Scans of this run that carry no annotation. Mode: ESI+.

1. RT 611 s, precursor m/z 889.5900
612.2907:21 611.2875:100 610.2789:40 609.2705:6 593.2792:5 581.1982:3 567.2600:12 552.2740:17 551.2564:77 550.2561:16 549.2521:9 538.2570:3 537.2435:5 510.2685:3 507.2406:5 478.2323:5 477.2250:11 69.0704:3

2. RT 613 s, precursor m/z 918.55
608.2589:25 607.2550:100 591.2618:15 563.2733:8 561.2050:8 559.2353:14 549.2382:9 548.2424:27 547.2333:23 537.2548:9 535.2268:12 533.2211:10 531.2410:26 503.2469:21 491.2479:12 489.1872:17 487.2096:8 475.2112:9

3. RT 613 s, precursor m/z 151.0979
151.0978:100 135.0918:4 134.0713:11 124.0871:16 123.0919:3 122.0715:3 111.0795:81 110.0717:46 109.0765:15 97.0764:4 95.0608:4 93.0451:3 84.0562:7 83.0609:9 82.0656:5 69.0454:11 68.0501:9 67.0297:8

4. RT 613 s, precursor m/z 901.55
623.2496:23 622.2409:7 605.2399:5 595.2547:4 564.2324:21 563.2288:100 546.2239:6 545.2200:9 535.2396:5 529.2241:11 527.2070:4 519.2415:7 517.2270:10 503.2044:4 499.2119:6 491.2023:5 489.1896:8 69.0706:5

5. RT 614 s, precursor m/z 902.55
624.2527:11 623.2486:22 593.2372:11 591.2631:8 581.2388:11 580.2321:7 565.2415:12 564.2325:52 563.2289:100 547.2335:11 533.2164:16 529.2245:11 521.2159:7 519.2424:10 518.2313:7 517.2253:10 491.2002:7 69.0705:7

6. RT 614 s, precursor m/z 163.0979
163.0976:100 146.0711:4 140.0814:3 136.0868:53 131.9740:5 123.0804:8 122.0714:94 121.0762:7 121.0639:7 113.9638:26 112.9669:3 97.0763:4 95.0606:12 82.0531:4 81.0452:66 80.0373:5 72.9376:8 54.0345:78

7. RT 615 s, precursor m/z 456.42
456.4197:100 438.4087:3 397.3830:3 147.1168:4 135.1169:3 111.1171:3 109.1015:4 107.0858:4 97.1014:3 95.0859:6 93.0702:5 85.1017:3 81.0704:24 71.0861:4 70.0658:5 69.0705:3 60.0451:13 57.0706:3

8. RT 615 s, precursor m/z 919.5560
608.2588:34 607.2554:52 595.2538:24 591.2623:29 563.2670:88 549.2516:28 548.2391:25 535.2637:46 531.2405:48 519.2810:57 518.2306:46 515.2458:24 504.2517:25 503.2455:65 492.2490:26 491.2445:100 477.2697:50 475.2100:33

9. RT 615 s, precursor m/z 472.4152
472.4148:87 455.4077:26 454.4044:100 437.3780:6 395.3676:9 161.1326:7 159.1169:9 147.1167:9 145.1015:6 109.1014:7 95.0859:11 85.1017:7 83.0861:6 81.0704:21 71.0862:6 69.0705:6 60.0451:8 58.0295:20

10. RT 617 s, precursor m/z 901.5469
624.2525:7 623.2501:29 622.2427:9 606.2416:4 605.2400:17 595.2565:7 564.2326:22 563.2293:100 545.2182:11 529.2242:10 519.2407:6 518.2314:4 517.2253:9 499.2133:6 491.2027:4 490.1953:5 489.1901:8 69.0706:5

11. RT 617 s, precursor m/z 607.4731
607.4725:52 590.4651:22 589.4620:100 547.4493:7 546.4438:14 519.4200:4 469.3678:5 467.3886:2 341.1748:10 324.1693:4 323.1643:26 281.1537:3 280.1454:2 95.0861:3 81.0703:2 57.0707:2

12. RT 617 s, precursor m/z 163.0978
163.0977:100 146.0710:5 140.0818:4 136.0869:48 131.9742:3 123.0802:8 122.0714:92 121.0762:6 121.0642:7 113.9639:19 107.0857:4 97.0764:4 95.0607:11 82.0531:4 81.0452:66 80.0374:4 72.9377:5 54.0345:86

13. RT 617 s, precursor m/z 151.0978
151.0977:100 135.0916:5 134.0713:13 124.0871:15 122.0716:3 111.0794:84 110.0716:49 109.0765:13 97.0765:4 95.0608:4 93.0451:4 84.0561:6 83.0609:8 82.0656:4 69.0453:8 68.0501:8 68.0330:5 67.0297:9

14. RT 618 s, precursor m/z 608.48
608.4756:42 591.4676:8 590.4648:76 589.4613:100 548.4525:4 547.4474:14 546.4431:18 520.4229:3 519.4201:6 470.3703:5 342.1783:5 341.1750:13 324.1680:12 323.1640:38 281.1528:4 280.1460:5 165.0911:4 95.0859:4

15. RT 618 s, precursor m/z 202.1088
202.1086:18 179.0928:5 175.0975:3 162.0882:5 161.0820:100 145.1009:3 134.0713:5 121.0640:4 120.0558:16 119.0604:3 102.0916:3 95.0858:2 95.0607:3 93.0450:5 79.0296:5 68.0500:2

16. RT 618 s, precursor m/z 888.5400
611.2900:30 610.2394:46 609.2332:25 594.2792:10 593.2764:17 582.2079:18 581.2014:100 580.1935:10 551.2329:37 550.2155:18 549.2126:51 537.2111:25 534.2596:8 533.2584:17 521.1826:7 509.2190:9 478.1926:12 477.1895:50

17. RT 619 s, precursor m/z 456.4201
456.4191:100 438.4073:4 161.1323:3 147.1169:3 135.1166:3 109.1012:4 107.0857:4 97.1015:3 95.0859:5 93.0701:5 85.1014:3 81.0703:20 71.0860:4 70.0656:8 69.0704:4 63.9517:3 60.0450:13 57.0705:3

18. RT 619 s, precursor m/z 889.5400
611.2578:35 610.2376:51 609.2332:20 582.2000:49 581.2010:100 580.1951:8 552.2263:19 551.2224:91 550.2160:34 549.2131:52 538.2145:16 537.2102:24 522.1902:9 521.1689:15 509.2221:8 479.2044:17 478.1929:31 477.1887:51

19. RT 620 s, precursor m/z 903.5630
625.2651:28 607.2539:52 575.2673:62 565.2437:46 564.2341:17 548.2336:27 547.2303:100 537.2538:22 533.2131:17 531.2392:63 520.2451:19 519.2387:55 515.2451:50 503.2489:20 501.2275:21 487.2523:24 473.2338:54 459.2174:27

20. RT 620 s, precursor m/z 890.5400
612.2501:19 611.2447:46 610.2381:23 583.1991:10 582.2042:44 581.2009:30 552.2287:60 551.2249:100 550.2178:23 549.2162:10 538.2145:13 537.2112:8 522.1918:7 480.2074:8 479.2043:22 478.1938:25 477.1879:20 69.0705:8

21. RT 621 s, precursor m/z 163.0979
163.0976:100 146.0712:4 140.0817:5 136.0868:53 131.9740:5 123.0790:6 122.0714:97 121.0762:6 121.0639:7 113.9638:25 112.9670:4 97.0764:5 95.0607:12 82.0531:4 81.0452:67 80.0373:4 72.9376:6 54.0345:90

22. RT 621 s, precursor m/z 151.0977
151.0976:100 135.0917:4 134.0712:11 124.0870:17 123.0918:4 111.0794:85 110.0835:6 110.0716:41 109.0763:15 97.0765:4 93.0451:4 84.0561:7 83.0608:8 82.0656:5 69.0453:8 68.0501:10 68.0330:5 67.0297:10

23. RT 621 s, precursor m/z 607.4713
607.4714:65 590.4656:25 589.4609:100 563.4451:3 547.4456:8 547.2353:8 546.4421:19 519.4203:4 470.3695:4 469.3658:11 341.1758:11 323.1644:31 203.0705:4 109.1018:3 81.0704:3 74.0969:3 63.9509:34 63.9474:5

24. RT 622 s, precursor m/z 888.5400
611.2803:60 610.2447:64 609.2320:28 593.2773:7 582.2071:18 581.2015:97 580.1924:11 578.2128:9 551.2331:100 550.2117:21 549.2097:49 537.2083:29 533.2612:8 521.1824:7 509.2191:8 479.2048:8 478.1892:13 477.1868:56

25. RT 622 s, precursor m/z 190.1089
190.1077:65 173.0820:20 163.0973:20 150.0904:37 149.0818:100 148.0869:75 133.1014:9 124.0872:15 122.0716:20 111.0792:10 110.0715:14 109.0763:12 108.0559:25 107.0606:55 95.0608:10 80.0499:35 67.0296:21 66.0344:15

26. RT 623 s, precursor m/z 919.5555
651.2821:17 595.2552:29 564.2712:17 563.2659:68 549.2504:21 535.2360:49 531.2389:24 519.2834:50 518.2288:42 506.2704:21 505.2648:20 504.2523:20 503.2459:49 492.2502:24 491.2441:100 477.2708:45 475.2103:30 420.2297:18

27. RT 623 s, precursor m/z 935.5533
580.2640:14 579.2604:49 551.2731:21 537.2548:10 535.2764:28 534.2281:27 507.2786:15 504.2500:44 503.2441:100 493.2115:16 492.2066:13 477.2702:11 465.2286:32 461.2342:20 452.2199:13 448.2699:13 433.2388:10 420.2301:18

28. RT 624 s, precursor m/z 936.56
580.2638:30 579.2597:48 551.2712:24 535.2637:32 534.2277:28 507.2777:16 505.2560:20 504.2485:82 503.2440:100 493.2111:21 492.2061:15 466.2320:17 465.2281:37 461.2336:22 452.2195:14 448.2707:15 421.2358:14 420.2298:21

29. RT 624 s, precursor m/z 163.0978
163.0977:100 146.0712:4 140.0820:5 136.0870:50 131.9741:6 123.0805:6 122.0715:91 121.0761:7 121.0640:7 113.9639:32 112.9671:5 97.0765:5 95.0608:13 82.0531:4 81.0452:65 80.0374:5 72.9377:7 54.0346:74

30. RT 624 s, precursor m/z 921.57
564.2683:71 563.2652:39 536.2655:43 535.2752:29 520.2839:61 519.2294:25 518.2280:31 507.2732:29 506.2660:33 505.2580:29 504.2490:40 503.2451:24 493.2520:32 492.2473:100 491.2433:69 478.2749:48 477.2621:37 476.2104:31

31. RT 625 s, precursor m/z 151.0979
151.0977:100 135.0917:5 134.0712:12 124.0871:17 123.0919:4 122.0711:4 111.0794:80 110.0716:49 109.0765:14 97.0764:4 95.0607:4 84.0561:8 83.0609:8 82.0656:5 69.0453:11 68.0501:10 68.0331:5 67.0297:11

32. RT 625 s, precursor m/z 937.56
581.2668:18 580.2635:50 579.2610:25 552.2744:20 536.2794:27 535.2621:25 535.2350:22 534.2285:18 505.2536:43 504.2480:100 503.2440:59 494.2138:15 493.2107:18 492.2046:15 466.2319:34 465.2269:23 462.2367:21 421.2340:19

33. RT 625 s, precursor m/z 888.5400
611.2620:12 610.2648:60 609.2711:80 608.2622:27 591.2609:8 582.1971:13 581.2013:82 566.2489:9 565.2455:16 551.2298:21 550.2567:58 549.2560:100 537.2118:22 505.2273:13 478.1920:8 477.1885:39 476.2171:12 475.2120:13

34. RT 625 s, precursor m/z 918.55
651.2814:17 563.2656:71 549.2498:18 535.2645:37 531.2394:24 521.2129:14 519.2778:67 518.2307:43 515.2457:16 506.2689:18 505.2625:19 504.2534:16 503.2453:56 491.2446:100 477.2708:49 475.2114:31 460.2252:14 420.2310:16

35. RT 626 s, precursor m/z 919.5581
651.2827:17 564.2703:16 563.2659:81 549.2484:16 535.2783:45 531.2395:23 519.2808:63 518.2305:43 506.2684:23 505.2621:21 504.2528:21 503.2453:40 492.2483:25 491.2446:100 477.2716:52 475.2118:30 448.2680:19 420.2313:23

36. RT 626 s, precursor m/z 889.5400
611.2651:37 610.2700:88 609.2693:60 608.2643:15 582.2024:44 581.2020:86 566.2485:24 565.2438:14 552.2318:10 551.2338:58 550.2582:100 549.2408:49 538.2159:14 537.2120:27 506.2271:14 478.1922:25 477.1895:46 476.2181:15

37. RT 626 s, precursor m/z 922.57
565.2721:59 564.2688:61 537.2692:34 536.2657:43 521.2872:46 520.2770:46 519.2347:34 508.2769:26 507.2715:33 506.2657:28 505.2564:45 504.2498:40 493.2509:78 492.2475:100 491.2428:49 479.2797:33 478.2771:49 476.2111:31

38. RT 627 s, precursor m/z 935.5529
591.2629:24 580.2679:17 579.2612:51 565.2466:13 551.2546:19 537.2437:13 535.2791:28 534.2281:32 519.2419:15 504.2521:44 503.2457:100 493.2114:15 492.2058:14 491.2029:13 465.2290:33 461.2345:21 447.2158:12 420.2315:22

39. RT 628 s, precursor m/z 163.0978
163.0979:100 146.0716:4 136.0871:57 131.9745:4 123.0808:6 122.0716:96 121.0761:7 121.0641:8 113.9640:27 112.9671:5 97.0764:4 95.0608:11 82.0532:4 81.0453:65 80.0374:5 72.9378:7 68.0503:4 54.0346:89

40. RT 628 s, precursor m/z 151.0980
151.0975:100 135.0917:4 134.0712:11 124.0869:17 123.0918:3 122.0714:5 111.0793:78 110.0715:50 109.0764:16 97.0763:3 95.0608:4 84.0560:8 83.0608:9 82.0656:5 69.0453:10 68.0500:11 68.0330:5 67.0296:12

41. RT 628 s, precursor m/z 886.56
609.2698:67 608.2615:40 607.2536:8 593.2762:25 592.2679:11 591.2612:6 580.2252:14 579.2227:62 565.2436:26 549.2490:100 548.2383:12 547.2328:22 535.2325:11 533.2567:23 521.2137:6 505.2218:14 476.2166:8 475.2111:19

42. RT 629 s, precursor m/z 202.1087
202.1087:22 179.0927:6 175.0979:5 162.0889:6 161.0822:100 134.0713:6 121.0638:5 120.0558:19 119.0607:3 114.9565:2 102.0917:3 95.0608:3 93.0452:6 79.0296:6 68.0502:3

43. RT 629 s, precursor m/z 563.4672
518.4648:13 517.4612:59 275.1628:6 265.1794:8 247.1693:19 229.1585:32 215.1429:7 201.1636:25 191.1063:31 187.1483:6 165.0910:11 163.1116:26 149.0960:100 145.1007:9 121.1013:9 107.0856:8 95.0858:7 57.0706:94

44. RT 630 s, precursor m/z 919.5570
651.2822:21 563.2667:72 549.2503:21 535.2636:51 531.2395:25 521.2108:18 519.2847:54 518.2306:74 506.2679:22 505.2637:19 504.2530:23 503.2455:56 492.2520:28 491.2445:100 477.2726:49 475.2099:40 460.2226:18 420.2308:25

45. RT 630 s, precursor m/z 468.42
468.4207:28 152.1433:26 147.1163:11 135.1167:19 133.1009:12 126.0914:11 123.1171:14 121.1013:20 119.0855:13 109.1014:33 107.0858:26 96.0809:12 95.0859:52 93.0702:22 84.0812:53 81.0704:100 69.0705:76 67.0548:21

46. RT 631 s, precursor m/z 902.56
623.2496:14 605.2394:18 595.2280:15 591.2620:13 565.2427:15 564.2330:30 563.2292:100 559.2346:9 547.2335:30 534.1887:13 531.2406:23 519.2408:31 518.2328:9 517.2227:20 515.2451:11 503.2451:16 503.2083:10 491.2032:10

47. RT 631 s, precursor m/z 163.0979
163.0979:100 146.0713:6 140.0819:5 136.0871:52 131.9743:5 123.0804:7 122.0716:92 121.0764:7 121.0637:8 113.9640:26 112.9670:4 97.0765:5 95.0608:13 82.0532:4 81.0453:56 80.0374:5 72.9378:6 54.0346:76

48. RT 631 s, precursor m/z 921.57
652.2849:34 564.2696:71 563.2668:38 536.2482:45 535.2624:33 520.2791:31 519.2289:100 518.2306:74 505.2588:31 504.2498:58 503.2454:37 492.2484:74 491.2438:56 478.2664:29 477.2205:26 476.2130:54 475.2102:32 421.2347:32

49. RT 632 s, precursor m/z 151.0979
151.0978:100 135.0919:5 134.0714:11 124.0871:16 122.0716:4 111.0795:86 110.0834:6 110.0717:46 109.0766:13 97.0764:5 95.0608:4 93.0451:3 84.0562:7 83.0609:9 82.0657:5 69.0454:10 68.0502:9 67.0298:7

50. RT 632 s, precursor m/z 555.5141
161.1324:42 147.1168:69 133.1013:69 121.1015:33 119.0858:73 109.1015:50 107.0859:36 105.0703:54 97.1016:33 95.0860:100 93.0704:41 85.1017:31 83.0861:46 81.0704:72 71.0862:59 69.0705:57 67.0549:41 57.0706:75

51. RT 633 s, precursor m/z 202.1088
202.1087:15 179.0927:4 175.0979:3 162.0877:5 161.0822:100 134.0714:5 121.0641:4 120.0558:17 119.0602:3 102.0918:3 95.0609:2 93.0451:5 79.0296:6 68.0500:2

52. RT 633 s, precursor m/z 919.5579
651.2816:28 564.2705:16 563.2655:63 549.2480:20 535.2625:40 535.2372:37 531.2384:24 521.2155:18 519.2748:25 518.2308:100 504.2546:18 503.2452:51 491.2439:56 477.2629:25 476.2092:19 475.2119:39 460.2247:16 420.2309:38

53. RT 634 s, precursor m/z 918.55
651.2816:28 591.2607:19 563.2657:61 549.2483:21 535.2421:36 531.2394:38 521.2153:21 519.2803:36 518.2310:100 515.2449:16 504.2545:17 503.2451:73 491.2442:60 477.2638:25 475.2116:44 460.2255:18 452.2204:25 420.2306:28

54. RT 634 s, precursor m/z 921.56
652.2850:33 592.2624:43 564.2686:70 563.2659:36 560.2366:44 536.2613:46 536.2481:45 532.2422:89 531.2389:57 519.2286:100 518.2296:69 505.2558:41 504.2499:66 503.2437:45 492.2473:67 491.2431:47 477.2638:34 476.2085:49

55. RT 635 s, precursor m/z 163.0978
163.0977:100 146.0709:5 140.0818:5 136.0869:56 131.9742:5 123.0791:6 122.0714:97 121.0761:6 121.0636:8 113.9639:26 112.9672:4 97.0764:5 95.0607:13 82.0530:5 81.0452:71 80.0374:5 72.9377:6 54.0345:94

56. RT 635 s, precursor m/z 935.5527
607.2553:10 606.2850:10 565.2405:5 564.2313:7 563.2241:6 548.2370:5 547.2332:10 537.2443:7 536.2393:11 535.2350:5 521.2554:3 520.2469:10 519.2382:5 504.2488:22 503.2441:100 492.2519:4 476.2589:9 465.2281:4

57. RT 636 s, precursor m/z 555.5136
161.1328:32 147.1168:57 133.1014:62 121.1013:41 119.0858:68 109.1016:47 107.0858:34 105.0702:53 95.0859:100 93.0703:33 85.1016:30 83.0861:43 81.0704:66 71.0862:58 69.0705:54 67.0549:40 57.0706:70 55.0550:33

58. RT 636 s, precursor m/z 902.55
825.5309:93 635.2858:20 606.2844:14 593.2767:17 591.2599:38 547.2264:31 533.2550:25 531.2391:30 520.2466:20 519.2388:73 515.2451:22 505.2209:31 503.2454:23 492.2524:69 473.2342:30 461.2337:16 460.2253:100 459.2173:33

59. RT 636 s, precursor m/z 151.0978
151.0976:100 135.0917:5 134.0712:12 124.0870:16 122.0714:4 111.0794:88 110.0716:49 109.0764:14 107.0608:3 97.0764:5 95.0607:4 84.0561:7 83.0608:8 82.0655:4 69.0453:10 68.0501:10 68.0331:6 67.0297:10

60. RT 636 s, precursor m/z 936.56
608.2586:6 607.2623:9 606.2845:9 591.2602:3 579.2593:3 548.2377:6 547.2337:9 521.2527:6 520.2462:12 519.2372:2 505.2528:8 504.2476:57 503.2440:100 502.2371:3 492.2497:4 477.2674:5 476.2592:9 465.2282:2

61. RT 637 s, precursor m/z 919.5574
659.2844:10 627.2584:8 599.2635:9 592.2631:9 591.2597:42 560.2363:11 559.2335:52 541.2231:8 532.2419:22 531.2387:100 515.2437:27 513.2285:15 504.2494:15 503.2440:25 485.2332:23 477.2670:7 476.2593:16 459.2167:8

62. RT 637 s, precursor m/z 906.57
828.5384:38 827.5368:87 637.2922:20 534.2566:21 533.2476:19 522.2508:19 521.2453:54 520.2419:57 519.2369:22 506.2228:25 494.2588:37 493.2561:51 492.2538:23 474.2377:20 463.2375:19 462.2324:70 461.2276:100 460.2231:61

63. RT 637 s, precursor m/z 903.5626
826.5333:23 825.5312:61 635.2861:22 593.2767:15 547.2578:18 533.2556:23 531.2384:18 520.2443:31 519.2389:64 515.2448:15 505.2216:30 503.2457:13 493.2564:14 492.2526:63 473.2344:20 461.2307:31 460.2255:100 459.2168:28

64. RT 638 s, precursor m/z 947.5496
841.5248:48 651.2814:36 591.2615:90 575.2557:31 563.2563:47 549.2167:43 547.2295:36 535.2314:62 532.2460:100 531.2421:39 519.2404:44 518.2274:32 515.2495:36 504.2107:57 476.2199:89 475.2109:81 473.2340:68 472.2249:85

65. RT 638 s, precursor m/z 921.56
593.2673:15 592.2640:40 591.2614:19 561.2408:18 560.2378:54 559.2346:28 533.2458:33 532.2428:100 531.2397:59 516.2475:32 515.2427:24 514.2326:17 505.2549:13 504.2487:22 503.2447:13 486.2397:25 485.2343:16 477.2644:19

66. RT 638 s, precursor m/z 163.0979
163.0979:100 146.0712:5 140.0821:4 136.0871:53 131.9746:5 123.0804:7 122.0716:95 121.0764:7 121.0638:8 113.9640:22 112.9673:4 97.0765:5 95.0609:12 82.0531:3 81.0453:65 80.0374:6 72.9378:5 54.0346:77

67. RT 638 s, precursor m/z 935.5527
607.2555:9 606.2852:10 591.2629:4 548.2391:3 547.2332:9 535.2294:3 534.2218:3 521.2596:3 520.2485:15 519.2415:11 505.2204:3 504.2492:20 503.2448:100 501.2316:3 492.2515:5 491.1965:3 476.2592:7 473.2343:3

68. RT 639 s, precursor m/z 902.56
825.5313:41 635.2864:22 606.2839:15 593.2764:16 575.2693:11 547.2766:21 533.2550:21 531.2391:13 520.2462:20 519.2390:65 515.2449:15 505.2208:30 503.2445:10 492.2523:69 473.2339:21 461.2334:16 460.2257:100 459.2174:30

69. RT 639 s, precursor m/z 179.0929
179.0932:24 162.1024:9 161.0818:6 155.9747:9 138.1026:12 137.1058:6 137.0823:100 136.0871:18 134.9560:5 120.0563:6 112.0872:6 110.0717:12 97.0765:7 97.0401:35 96.0561:5 95.0609:28 68.0501:7 56.0139:62

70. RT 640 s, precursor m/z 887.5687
827.5457:13 609.2733:9 594.2787:20 593.2758:82 592.2682:52 575.2656:21 549.2506:14 534.2592:25 533.2551:100 532.2463:9 519.2380:11 517.2611:8 515.2450:11 487.2517:9 473.2344:20 460.2224:14 459.2178:26 81.0704:17

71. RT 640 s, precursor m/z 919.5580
659.2864:10 599.2658:7 592.2630:10 591.2601:50 560.2379:10 559.2339:51 541.2230:7 532.2422:23 531.2393:100 516.2485:6 515.2441:29 513.2296:17 504.2503:18 503.2443:32 485.2338:22 477.2674:8 476.2593:21 459.2169:6

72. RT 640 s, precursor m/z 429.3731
311.2942:5 205.1222:11 191.1068:12 177.0911:13 175.1120:5 166.0940:5 165.0910:100 164.0834:10 163.1117:13 149.0961:11 109.1015:5 95.0859:9 85.1017:6 81.0704:6 71.0861:13 69.0705:6 63.9484:4 57.0706:18

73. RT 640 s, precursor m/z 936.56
608.2606:5 607.2625:9 606.2829:9 548.2379:6 547.2329:9 531.2433:2 530.2302:2 521.2516:7 520.2463:15 519.2386:3 505.2532:8 504.2478:54 503.2443:100 502.2368:3 492.2609:5 477.2670:5 476.2594:9 465.2259:3

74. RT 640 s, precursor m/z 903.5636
826.5306:11 825.5309:24 635.2855:20 606.2839:13 593.2764:12 547.2749:22 533.2546:21 531.2386:21 520.2438:28 519.2385:56 515.2439:16 505.2209:34 493.2563:12 492.2520:62 473.2339:16 461.2311:28 460.2253:100 459.2169:26

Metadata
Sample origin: Euphorbiaceae
MS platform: Q-Exactive Plus
Preparation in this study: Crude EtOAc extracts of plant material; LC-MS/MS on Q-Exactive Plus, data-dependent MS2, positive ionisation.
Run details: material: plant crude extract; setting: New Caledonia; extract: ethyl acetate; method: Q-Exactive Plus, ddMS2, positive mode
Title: New Caledonian Euphorbiaceae part2
